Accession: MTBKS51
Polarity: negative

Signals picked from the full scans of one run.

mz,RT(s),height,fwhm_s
263.865,3,1.5e1,3
118.995,4,1.0e1,3
217.864,4,1.4e1,4
207.918,5,2.0e0,5
115.921,6,6.1e0,8
197.886,6,4.1e0,4
189.932,6,3.0e0,5
300.881,6,2.0e0,3
147.900,7,5.1e0,7
132.872,7,3.9e0,3
116.931,7,1.8e1,7
103.925,8,9.1e0,7
162.894,8,1.1e1,8
469.763,8,4.1e0,2
165.907,9,5.6e0,4
105.938,9,4.1e0,4
103.960,9,3.0e0,4
174.883,10,9.1e0,6
112.985,10,5.1e0,5
401.796,11,3.0e0,5
129.882,12,3.0e0,4
180.902,13,6.7e0,5
378.794,14,4.1e0,4
116.932,14,1.9e1,4
134.862,14,2.0e0,4
173.875,15,2.3e1,11
159.893,15,8.5e0,3
128.928,15,5.1e0,4
130.889,15,3.0e0,3
153.894,15,2.0e0,5
146.940,16,2.1e1,16
145.935,16,1.1e1,4
156.897,16,7.1e0,6
174.962,16,3.0e0,4
101.952,17,7.1e0,3
171.877,17,4.1e0,3
401.839,18,3.0e0,3
134.989,19,1.3e1,9
113.944,19,3.0e0,4
627.679,19,2.0e0,5
